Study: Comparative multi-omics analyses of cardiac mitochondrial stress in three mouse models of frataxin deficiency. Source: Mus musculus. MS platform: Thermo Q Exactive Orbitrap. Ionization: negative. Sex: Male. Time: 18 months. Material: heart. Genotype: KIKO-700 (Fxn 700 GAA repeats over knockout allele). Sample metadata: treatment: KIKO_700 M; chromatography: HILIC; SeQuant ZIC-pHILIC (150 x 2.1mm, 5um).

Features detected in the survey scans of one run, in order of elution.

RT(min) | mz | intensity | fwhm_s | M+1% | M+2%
12.03 | 271.932 | 8.2e4 | 15 | - | -
12.03 | 268.983 | 7.8e4 | 19 | - | -
12.03 | 384.976 | 6.6e4 | 13 | - | -
12.03 | 468.032 | 5.3e4 | 15 | - | -
12.03 | 573.039 | 5.0e4 | 10 | - | -
12.03 | 334.007 | 4.9e4 | 16 | - | -
12.03 | 595.021 | 4.5e4 | 11 | - | -
12.03 | 328.996 | 4.0e4 | 16 | - | -
12.03 | 731.011 | 3.7e4 | 10 | - | -
12.03 | 250.973 | 3.6e4 | 16 | - | -
12.03 | 85.757 | 3.6e4 | 11 | - | -
12.03 | 423.008 | 2.8e4 | 15 | - | -
12.03 | 199.170 | 2.7e4 | 79 | - | -
12.03 | 371.019 | 2.6e4 | 15 | - | -
12.03 | 217.119 | 2.4e4 | 9 | - | -
12.03 | 192.988 | 2.3e4 | 8 | - | -
12.03 | 268.974 | 2.3e4 | 13 | - | -
12.03 | 272.930 | 2.1e4 | 15 | - | -
12.03 | 383.015 | 1.9e4 | 16 | - | -
12.03 | 163.061 | 1.9e4 | 44 | - | -
12.03 | 425.064 | 1.7e4 | 11 | - | -
12.05 | 475.062 | 6.2e4 | 8 | - | -
12.05 | 506.021 | 5.2e4 | 15 | - | -
12.05 | 211.001 | 4.7e4 | 16 | - | -
12.05 | 167.035 | 3.8e4 | 81 | - | -
12.05 | 326.989 | 3.1e4 | 13 | - | -
12.05 | 234.002 | 2.9e4 | 18 | - | -
12.05 | 687.046 | 2.0e4 | 6 | - | -
12.07 | 303.048 | 3.3e4 | 8 | - | -
12.07 | 449.116 | 3.0e4 | 9 | - | -
12.07 | 828.066 | 2.1e4 | 8 | - | -
12.07 | 144.038 | 2.0e4 | 53 | - | -
12.07 | 281.031 | 1.6e4 | 8 | - | -
12.09 | 171.012 | 1.5e5 | 14 | - | -
12.09 | 310.994 | 5.0e4 | 11 | - | -
12.09 | 538.019 | 2.8e4 | 13 | - | -
12.09 | 540.052 | 2.7e4 | 28 | - | -
12.09 | 89.002 | 2.5e4 | 23 | - | -
12.09 | 144.045 | 1.6e4 | 11 | - | -
12.09 | 153.067 | 1.5e4 | 10 | - | -
12.11 | 182.013 | 7.3e4 | 16 | - | -
12.11 | 171.066 | 7.0e4 | 15 | - | -
12.11 | 171.041 | 4.6e4 | 22 | - | -
12.11 | 116.934 | 3.2e4 | 81 | - | -
12.11 | 730.078 | 2.8e4 | 8 | - | -
12.11 | 291.027 | 2.4e4 | 68 | - | -
12.11 | 157.062 | 1.9e4 | 28 | - | -
12.11 | 253.093 | 1.8e4 | 29 | - | -
12.11 | 185.045 | 1.7e4 | 18 | - | -
12.11 | 97.029 | 1.7e4 | 32 | - | -
12.11 | 148.044 | 1.5e4 | 16 | - | -
12.13 | 415.041 | 9.4e4 | 14 | - | -
12.13 | 174.032 | 4.9e4 | 8 | - | -
12.13 | 485.058 | 4.3e4 | 10 | - | -
12.13 | 174.047 | 3.8e4 | 10 | - | -
12.13 | 620.126 | 3.1e4 | 10 | - | -
12.13 | 368.036 | 1.9e4 | 8 | - | -
12.13 | 121.004 | 1.8e4 | 25 | - | -
12.13 | 263.035 | 1.8e4 | 24 | - | -
12.13 | 138.028 | 1.7e4 | 11 | - | -
12.13 | 134.036 | 1.6e4 | 28 | - | -
12.13 | 311.015 | 1.5e4 | 9 | - | -
12.16 | 221.025 | 1.3e5 | 99 | - | -
12.16 | 448.113 | 1.2e5 | 16 | - | -
12.16 | 222.015 | 3.8e4 | 32 | - | -
12.16 | 154.975 | 2.6e4 | 20 | - | -
12.16 | 196.061 | 2.3e4 | 85 | - | -
12.16 | 576.038 | 2.3e4 | 5 | - | -
12.16 | 588.075 | 2.3e4 | 14 | - | -
12.16 | 109.000 | 2.0e4 | 27 | - | -
12.16 | 273.966 | 2.0e4 | 8 | - | -
12.16 | 131.054 | 1.9e4 | 24 | - | -
12.16 | 111.045 | 1.9e4 | 23 | - | -
12.16 | 404.059 | 1.5e4 | 9 | - | -
12.16 | 112.048 | 1.4e4 | 22 | - | -
12.18 | 475.046 | 8.2e4 | 11 | - | -
12.18 | 554.056 | 3.2e4 | 5 | - | -
12.18 | 175.038 | 2.9e4 | 11 | - | -
12.18 | 149.988 | 2.8e4 | 57 | - | -
12.18 | 169.026 | 2.2e4 | 16 | - | -
12.18 | 148.015 | 2.2e4 | 33 | - | -
12.18 | 132.038 | 2.1e4 | 15 | - | -
12.18 | 118.005 | 1.8e4 | 14 | - | -
12.20 | 382.042 | 1.1e5 | 8 | - | -
12.20 | 313.044 | 8.4e4 | 13 | - | -
12.20 | 179.045 | 4.2e4 | 68 | - | -
12.20 | 495.101 | 3.1e4 | 14 | - | -
12.20 | 404.024 | 2.5e4 | 6 | - | -
12.20 | 463.097 | 2.3e4 | 9 | - | -
12.20 | 169.087 | 1.8e4 | 23 | - | -
12.20 | 201.052 | 1.7e4 | 11 | - | -
12.22 | 598.036 | 9.3e4 | 11 | - | -
12.22 | 291.083 | 3.2e4 | 11 | - | -
12.22 | 352.997 | 2.7e4 | 11 | - | -
12.22 | 332.075 | 2.0e4 | 6 | - | -
12.22 | 264.018 | 1.8e4 | 8 | - | -
12.22 | 205.025 | 1.5e4 | 10 | - | -
12.22 | 352.082 | 1.4e4 | 8 | - | -
12.22 | 181.050 | 1.4e4 | 15 | - | -
12.22 | 136.991 | 1.4e4 | 14 | - | -
12.24 | 192.018 | 1.3e5 | 13 | - | -
12.24 | 325.014 | 9.8e4 | 15 | - | -
12.24 | 232.010 | 8.5e4 | 13 | - | -
12.24 | 366.068 | 6.1e4 | 10 | - | -
12.24 | 620.018 | 4.7e4 | 8 | - | -
12.24 | 120.981 | 3.6e4 | 11 | - | -
12.24 | 421.064 | 2.9e4 | 8 | - | -
12.24 | 384.078 | 2.9e4 | 10 | - | -
12.24 | 118.041 | 2.2e4 | 56 | - | -
12.24 | 162.077 | 1.8e4 | 19 | - | -
12.24 | 128.074 | 1.5e4 | 23 | - | -
12.26 | 514.068 | 4.0e4 | 10 | - | -
12.26 | 750.057 | 2.6e4 | 9 | - | -
12.26 | 133.041 | 1.9e4 | 6 | - | -
12.26 | 302.065 | 1.5e4 | 11 | - | -
12.26 | 273.038 | 1.4e4 | 10 | - | -
12.28 | 637.058 | 1.0e5 | 10 | - | -
12.28 | 515.055 | 6.6e4 | 11 | - | -
12.28 | 294.083 | 5.2e4 | 13 | - | -
12.28 | 730.061 | 3.7e4 | 11 | - | -
12.28 | 128.031 | 3.4e4 | 18 | - | -
12.28 | 144.981 | 1.5e4 | 22 | - | -
12.30 | 448.004 | 1.4e5 | 15 | 12 | -
12.30 | 613.140 | 1.2e5 | 14 | 27 | -
12.30 | 533.066 | 4.3e4 | 11 | - | -
12.30 | 659.040 | 3.5e4 | 11 | - | -
12.30 | 665.214 | 2.9e4 | 20 | - | -
12.30 | 192.991 | 2.8e4 | 20 | - | -
12.30 | 88.012 | 2.7e4 | 49 | - | -
12.30 | 147.035 | 1.9e4 | 10 | - | -
12.30 | 191.028 | 1.8e4 | 6 | - | -
12.30 | 752.043 | 1.6e4 | 9 | - | -
12.30 | 411.048 | 1.5e4 | 6 | - | -
12.30 | 129.024 | 1.4e4 | 6 | - | -
12.30 | 627.068 | 1.2e4 | 5 | - | -
12.33 | 316.034 | 1.3e5 | 18 | - | -
12.33 | 127.999 | 1.0e5 | 13 | - | -
12.33 | 508.011 | 6.4e4 | 15 | 20 | -
12.33 | 152.010 | 5.8e4 | 17 | - | -
12.33 | 151.514 | 4.0e4 | 14 | - | -
12.33 | 112.012 | 2.6e4 | 28 | - | -
12.33 | 530.007 | 2.0e4 | 9 | - | -
12.33 | 682.104 | 1.9e4 | 10 | - | -
12.33 | 111.028 | 1.8e4 | 41 | - | -
12.33 | 100.988 | 1.8e4 | 17 | - | -
12.33 | 109.008 | 1.7e4 | 19 | - | -
12.33 | 327.114 | 1.6e4 | 18 | - | -
12.35 | 853.050 | 8.7e4 | 14 | 32 | -
12.35 | 409.043 | 5.8e4 | 17 | - | -
12.35 | 116.983 | 3.9e4 | 41 | - | -
12.35 | 875.032 | 3.5e4 | 13 | - | -
12.35 | 391.032 | 2.8e4 | 17 | - | -
12.35 | 435.054 | 2.6e4 | 9 | - | -
12.35 | 89.028 | 2.0e4 | 24 | - | -
12.35 | 453.065 | 1.8e4 | 9 | - | -
12.35 | 110.001 | 1.6e4 | 15 | - | -
12.37 | 165.040 | 1.4e5 | 18 | - | -
12.37 | 85.029 | 1.2e5 | 22 | - | -
12.37 | 361.018 | 9.7e4 | 11 | - | -
12.37 | 168.991 | 8.2e4 | 14 | - | -
12.37 | 379.028 | 5.8e4 | 11 | - | -
12.37 | 203.067 | 2.9e4 | 17 | - | -
12.37 | 256.078 | 2.4e4 | 14 | - | -
12.37 | 166.054 | 1.8e4 | 33 | - | -
12.37 | 230.078 | 1.8e4 | 8 | - | -
12.37 | 228.944 | 1.7e4 | 9 | - | -
12.37 | 425.998 | 1.7e4 | 8 | - | -
12.37 | 190.051 | 1.6e4 | 18 | - | -
12.37 | 162.056 | 1.6e4 | 23 | - | -
12.37 | 136.015 | 1.6e4 | 14 | - | -
12.37 | 160.040 | 1.6e4 | 17 | - | -
12.39 | 127.999 | 8.5e4 | 8 | - | -
12.39 | 134.895 | 6.9e4 | 25 | - | -
12.39 | 186.041 | 5.3e4 | 13 | - | -
12.39 | 273.023 | 2.8e4 | 10 | - | -
12.39 | 290.945 | 2.7e4 | 15 | - | -
12.39 | 136.892 | 2.4e4 | 25 | - | -
12.39 | 523.990 | 2.3e4 | 11 | - | -
12.39 | 666.063 | 2.1e4 | 9 | - | -
12.39 | 640.031 | 1.7e4 | 9 | - | -
12.39 | 277.057 | 1.5e4 | 11 | - | -
12.41 | 608.079 | 7.0e4 | 14 | - | -
12.41 | 628.055 | 5.1e4 | 9 | - | -
12.41 | 387.117 | 5.0e4 | 18 | - | -
12.41 | 89.022 | 4.5e4 | 22 | - | -
12.41 | 83.014 | 3.8e4 | 20 | - | -
12.41 | 467.035 | 3.1e4 | 6 | - | -
12.41 | 130.998 | 3.0e4 | 15 | - | -
12.41 | 208.054 | 1.9e4 | 9 | - | -
12.41 | 147.025 | 1.7e4 | 8 | - | -
12.43 | 127.004 | 6.8e4 | 390 | - | -
12.43 | 193.024 | 4.9e4 | 17 | - | -
12.43 | 369.022 | 4.1e4 | 6 | - | -
12.43 | 261.016 | 3.3e4 | 8 | - | -
12.43 | 231.027 | 3.1e4 | 10 | - | -
12.43 | 121.041 | 2.5e4 | 63 | - | -
12.43 | 872.081 | 2.3e4 | 8 | - | -
12.43 | 204.051 | 2.1e4 | 5 | - | -
12.43 | 191.035 | 2.0e4 | 20 | - | -
12.43 | 145.087 | 2.0e4 | 50 | - | -
12.43 | 175.051 | 1.5e4 | 23 | - | -
12.43 | 137.003 | 1.4e4 | 8 | - | -
12.45 | 290.034 | 6.2e4 | 9 | - | -
12.45 | 439.049 | 4.3e4 | 6 | - | -
12.45 | 135.020 | 3.0e4 | 30 | - | -
12.45 | 774.068 | 2.9e4 | 8 | - | -
12.45 | 89.002 | 2.3e4 | 38 | - | -
12.45 | 211.035 | 1.8e4 | 11 | - | -
12.45 | 116.043 | 1.5e4 | 11 | - | -
12.45 | 160.061 | 1.5e4 | 15 | - | -
12.45 | 169.025 | 1.3e4 | 9 | - | -
12.45 | 118.030 | 1.3e4 | 10 | - | -
12.47 | 421.039 | 8.3e4 | 6 | - | -
12.47 | 427.053 | 6.7e4 | 18 | - | -
12.47 | 545.981 | 4.1e4 | 10 | - | -
12.47 | 610.165 | 3.2e4 | 9 | - | -
12.47 | 331.007 | 2.5e4 | 10 | - | -
12.47 | 181.062 | 2.1e4 | 8 | - | -
12.47 | 114.003 | 1.8e4 | 17 | - | -
12.47 | 403.555 | 1.6e4 | 14 | - | -
12.47 | 166.994 | 1.3e4 | 6 | - | -
12.50 | 485.102 | 1.1e5 | 15 | 18 | -
12.50 | 252.018 | 4.5e4 | 9 | - | -
12.50 | 159.030 | 4.4e4 | 407 | - | -
12.50 | 662.952 | 3.1e4 | 6 | - | -
12.50 | 421.005 | 2.7e4 | 6 | - | -
12.50 | 193.035 | 2.6e4 | 14 | - | -
12.50 | 139.023 | 2.0e4 | 22 | - | -
12.50 | 171.030 | 1.9e4 | 27 | - | -
12.52 | 322.000 | 1.2e5 | 6 | - | -
12.52 | 366.960 | 8.8e4 | 9 | - | -
12.52 | 621.975 | 7.3e4 | 6 | - | -
12.52 | 643.958 | 5.0e4 | 9 | - | -
12.52 | 242.047 | 5.0e4 | 14 | - | -
12.52 | 396.000 | 4.7e4 | 5 | - | -
12.52 | 245.012 | 4.4e4 | 10 | - | -
12.52 | 102.028 | 4.0e4 | 35 | - | -
12.52 | 112.023 | 2.7e4 | 84 | - | -
12.52 | 719.952 | 2.6e4 | 5 | - | -
12.52 | 227.202 | 2.2e4 | 63 | - | -
12.54 | 117.012 | 1.2e5 | 14 | - | -
12.54 | 138.980 | 1.2e5 | 16 | - | -
12.54 | 402.995 | 1.1e5 | 6 | - | -
12.54 | 542.993 | 8.0e4 | 8 | - | -
12.54 | 236.957 | 6.5e4 | 15 | - | -
12.54 | 233.155 | 4.4e4 | 56 | - | -
12.54 | 163.040 | 4.1e4 | 330 | - | -
12.54 | 154.975 | 4.0e4 | 8 | - | -
12.54 | 96.964 | 3.8e4 | 9 | - | -
12.54 | 139.004 | 3.8e4 | 13 | - | -
12.54 | 353.052 | 3.7e4 | 9 | - | -
12.54 | 131.091 | 3.6e4 | 72 | - | -
12.54 | 234.098 | 2.7e4 | 58 | - | -
12.54 | 334.934 | 2.6e4 | 6 | - | -
12.54 | 564.974 | 2.4e4 | 9 | - | -
12.56 | 189.051 | 8.2e4 | 14 | - | -
12.56 | 298.069 | 6.3e4 | 15 | - | -
12.56 | 237.989 | 5.8e4 | 11 | - | -
12.56 | 424.966 | 5.1e4 | 10 | - | -
12.56 | 199.022 | 4.9e4 | 9 | - | -
12.56 | 254.959 | 4.8e4 | 19 | - | -
12.56 | 165.067 | 3.6e4 | 412 | - | -
12.56 | 129.092 | 2.7e4 | 178 | - | -
12.56 | 448.911 | 1.3e4 | 5 | - | -
12.58 | 236.978 | 7.5e4 | 16 | - | -
12.58 | 154.015 | 6.6e4 | 345 | - | -
12.60 | 322.044 | 8.0e4 | 16 | - | -
12.60 | 706.812 | 5.7e4 | 19 | - | -
12.60 | 140.977 | 3.8e4 | 9 | - | -
12.60 | 880.783 | 3.6e4 | 9 | - | -
12.60 | 230.015 | 3.5e4 | 14 | - | -
12.60 | 187.001 | 3.2e4 | 15 | - | -
12.60 | 194.046 | 3.2e4 | 15 | - | -
12.60 | 742.331 | 2.8e4 | 8 | - | -
12.60 | 117.327 | 2.8e4 | 10 | - | -
12.60 | 129.022 | 1.8e4 | 6 | - | -
12.62 | 158.925 | 1.5e5 | 14 | - | -
12.62 | 96.944 | 1.2e5 | 9 | - | -
12.62 | 684.830 | 1.1e5 | 13 | - | -
12.62 | 203.104 | 9.7e4 | 15 | - | -
12.62 | 782.807 | 7.4e4 | 11 | - | -
12.62 | 444.032 | 6.4e4 | 19 | - | -
12.62 | 534.804 | 5.4e4 | 16 | - | -
12.62 | 412.870 | 3.8e4 | 41 | - | -
12.62 | 96.976 | 3.4e4 | 4 | - | -
12.62 | 316.869 | 3.0e4 | 8 | - | -
12.62 | 334.955 | 2.9e4 | 13 | - | -
12.62 | 327.992 | 2.8e4 | 7 | - | -
12.62 | 184.986 | 2.7e4 | 18 | - | -
12.64 | 134.943 | 1.1e5 | 14 | - | -
12.64 | 96.974 | 8.1e4 | 14 | - | -
12.64 | 398.886 | 7.0e4 | 14 | - | -
12.64 | 97.974 | 6.0e4 | 13 | - | -
12.64 | 273.038 | 4.7e4 | 11 | - | -
12.64 | 185.082 | 4.0e4 | 296 | - | -
12.64 | 496.863 | 3.6e4 | 14 | - | -
12.64 | 96.975 | 3.6e4 | 10 | - | -
12.64 | 116.713 | 2.9e4 | 11 | - | -
12.64 | 432.856 | 2.5e4 | 10 | - | -
12.64 | 429.050 | 2.2e4 | 10 | - | -
12.66 | 152.996 | 1.1e5 | 119 | - | -
12.66 | 215.999 | 4.7e4 | 11 | - | -
12.66 | 194.932 | 4.2e4 | 11 | - | -
12.66 | 791.320 | 4.1e4 | 8 | - | -
12.66 | 392.904 | 4.1e4 | 14 | - | -
12.66 | 176.035 | 3.8e4 | 385 | - | -
12.66 | 840.308 | 3.2e4 | 10 | - | -
12.66 | 121.041 | 3.1e4 | 8 | - | -
12.66 | 143.046 | 2.9e4 | 35 | - | -
12.66 | 371.015 | 2.7e4 | 9 | - | -
12.66 | 80.963 | 2.5e4 | 8 | - | -
12.66 | 127.034 | 2.3e4 | 43 | - | -
12.66 | 238.981 | 2.1e4 | 14 | - | -
12.68 | 334.880 | 1.5e5 | 33 | - | -
12.68 | 194.873 | 6.0e4 | 13 | - | -
12.68 | 420.021 | 5.4e4 | 11 | - | -
12.68 | 245.007 | 4.5e4 | 13 | - | -
12.68 | 330.879 | 2.3e4 | 13 | - | -
12.70 | 112.040 | 1.0e5 | 413 | - | -
12.70 | 96.994 | 7.2e4 | 9 | - | -
12.70 | 338.989 | 4.8e4 | 14 | - | -
12.70 | 152.046 | 4.8e4 | 400 | - | -
12.70 | 165.030 | 4.7e4 | 294 | - | -
12.70 | 195.017 | 4.5e4 | 15 | - | -
12.70 | 204.991 | 3.7e4 | 10 | - | -
12.70 | 902.764 | 3.0e4 | 9 | - | -
12.70 | 436.827 | 2.7e4 | 9 | - | -
12.70 | 308.057 | 2.5e4 | 36 | - | -
12.70 | 223.001 | 2.2e4 | 10 | - | -
12.70 | 526.824 | 2.1e4 | 34 | - | -
12.73 | 261.038 | 1.0e5 | 13 | - | -
12.73 | 478.921 | 8.5e4 | 14 | - | -
12.73 | 608.836 | 8.3e4 | 23 | - | -
12.73 | 137.940 | 5.4e4 | 26 | - | -
12.73 | 576.898 | 4.2e4 | 14 | - | -
12.73 | 150.042 | 2.9e4 | 79 | - | -
12.73 | 380.945 | 2.9e4 | 12 | - | -
12.73 | 141.056 | 2.5e4 | 79 | - | -
12.73 | 180.041 | 2.5e4 | 41 | - | -
12.73 | 198.959 | 2.4e4 | 41 | - | -
12.73 | 404.054 | 2.3e4 | 20 | - | -
12.73 | 72.009 | 2.0e4 | 29 | - | -
12.73 | 116.043 | 1.8e4 | 13 | - | -
12.75 | 150.056 | 5.4e4 | 298 | - | -
12.75 | 241.012 | 3.3e4 | 16 | - | -
12.75 | 87.045 | 3.1e4 | 140 | - | -
12.75 | 160.061 | 2.6e4 | 82 | - | -
12.75 | 139.999 | 2.5e4 | 201 | - | -
12.75 | 112.056 | 1.4e4 | 25 | - | -
12.77 | 135.945 | 1.5e5 | 26 | - | -
12.77 | 134.025 | 3.9e4 | 30 | - | -
12.77 | 128.040 | 3.2e4 | 171 | - | -
12.79 | 359.015 | 4.5e4 | 14 | - | -
12.79 | 728.794 | 3.3e4 | 12 | - | -
12.79 | 177.030 | 2.9e4 | 30 | - | -
12.79 | 624.801 | 2.7e4 | 31 | - | -
12.79 | 169.050 | 2.3e4 | 21 | - | -
12.79 | 428.856 | 2.0e4 | 18 | - | -
12.79 | 256.236 | 1.9e4 | 22 | - | -
12.79 | 172.098 | 1.8e4 | 53 | - | -
12.79 | 129.032 | 1.6e4 | 25 | - | -
12.79 | 114.030 | 1.5e4 | 18 | - | -
12.79 | 674.875 | 1.5e4 | 8 | - | -
12.81 | 552.953 | 7.5e4 | 15 | - | -
12.81 | 289.115 | 5.0e4 | 13 | - | -
12.81 | 180.030 | 3.1e4 | 289 | - | -
12.81 | 127.999 | 2.5e4 | 21 | - | -
12.81 | 387.092 | 2.0e4 | 13 | - | -
12.81 | 155.010 | 1.8e4 | 22 | - | -
12.81 | 163.061 | 1.5e4 | 12 | - | -
12.81 | 92.034 | 1.3e4 | 9 | - | -
12.83 | 96.960 | 4.5e4 | 26 | - | -
12.83 | 132.049 | 3.6e4 | 23 | - | -
12.83 | 770.887 | 3.2e4 | 12 | - | -
12.83 | 150.001 | 3.2e4 | 10 | - | -
12.83 | 358.948 | 2.7e4 | 16 | - | -
12.83 | 181.062 | 2.7e4 | 38 | - | -
12.83 | 204.999 | 2.4e4 | 29 | - | -
12.83 | 650.930 | 2.4e4 | 14 | - | -
12.83 | 181.051 | 2.0e4 | 27 | - | -
12.83 | 117.075 | 2.0e4 | 291 | - | -
12.83 | 111.045 | 1.7e4 | 22 | - | -
12.83 | 191.035 | 1.7e4 | 30 | - | -
12.83 | 136.033 | 1.5e4 | 16 | - | -
12.83 | 131.054 | 1.4e4 | 14 | - | -
12.83 | 257.007 | 1.4e4 | 17 | - | -
12.85 | 574.935 | 1.3e5 | 16 | - | -
12.85 | 630.818 | 4.8e4 | 32 | - | -
12.85 | 141.019 | 4.7e4 | 28 | - | -
12.85 | 168.030 | 4.4e4 | 296 | - | -
12.85 | 139.004 | 4.2e4 | 292 | - | -
12.85 | 221.067 | 3.4e4 | 83 | - | -
12.85 | 259.008 | 2.4e4 | 9 | - | -
12.85 | 148.015 | 2.0e4 | 36 | - | -
12.85 | 222.008 | 1.9e4 | 22 | - | -
12.85 | 172.025 | 1.6e4 | 18 | - | -
12.85 | 197.057 | 1.5e4 | 18 | - | -
12.85 | 111.028 | 1.5e4 | 26 | - | -
12.88 | 476.958 | 1.3e5 | 19 | - | -
12.88 | 194.900 | 4.2e4 | 23 | - | -
